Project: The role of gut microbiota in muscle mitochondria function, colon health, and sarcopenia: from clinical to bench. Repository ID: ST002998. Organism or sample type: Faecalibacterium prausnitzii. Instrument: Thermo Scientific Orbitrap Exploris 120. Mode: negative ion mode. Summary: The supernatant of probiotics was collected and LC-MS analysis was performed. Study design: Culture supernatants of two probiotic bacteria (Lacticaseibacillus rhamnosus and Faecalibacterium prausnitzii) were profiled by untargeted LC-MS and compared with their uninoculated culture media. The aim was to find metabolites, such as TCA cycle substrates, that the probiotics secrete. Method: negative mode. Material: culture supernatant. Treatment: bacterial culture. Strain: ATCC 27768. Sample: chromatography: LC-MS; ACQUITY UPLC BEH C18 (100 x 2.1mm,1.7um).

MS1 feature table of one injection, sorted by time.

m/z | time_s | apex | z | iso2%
520.2 | 171 | 7.5e5 | - | -
362.1 | 171 | 6.2e5 | - | -
375.2 | 171 | 5.7e5 | - | -
412.2 | 171 | 5.6e5 | - | -
603.3 | 171 | 5.5e5 | 1 | -
606.3 | 171 | 5.2e5 | - | -
624.2 | 171 | 5.1e5 | - | -
240.1 | 171 | 4.6e5 | - | -
373.2 | 171 | 4.5e5 | - | -
712.3 | 171 | 4.2e5 | 1 | -
671.3 | 171 | 3.4e5 | - | -
257.1 | 171 | 2.9e5 | - | -
297.2 | 171 | 2.3e5 | - | -
695.3 | 171 | 2.2e5 | - | -
425.2 | 172 | 2.7e6 | 1 | -
200.1 | 172 | 2.5e6 | - | -
367.2 | 172 | 2.4e6 | - | -
455.3 | 172 | 1.8e6 | - | -
389.2 | 172 | 1.8e6 | 1 | -
397.2 | 172 | 1.4e6 | - | -
182.0 | 172 | 1.0e6 | - | -
209.1 | 172 | 8.4e5 | - | -
128.0 | 172 | 7.7e5 | - | -
165.1 | 172 | 7.0e5 | - | -
358.1 | 172 | 6.6e5 | - | -
347.1 | 172 | 5.9e5 | - | -
569.3 | 172 | 5.1e5 | - | -
230.0 | 172 | 4.7e5 | - | -
433.2 | 172 | 3.2e5 | - | -
519.2 | 172 | 2.8e5 | - | -
139.0 | 172 | 2.8e5 | - | -
142.1 | 173 | 1.9e6 | - | -
102.0 | 173 | 1.4e6 | - | -
270.1 | 173 | 1.1e6 | - | -
348.1 | 173 | 1.1e6 | - | -
191.1 | 173 | 9.6e5 | - | -
566.3 | 173 | 9.6e5 | - | -
599.3 | 173 | 7.6e5 | - | -
602.3 | 173 | 6.9e5 | - | -
477.2 | 173 | 5.4e5 | - | -
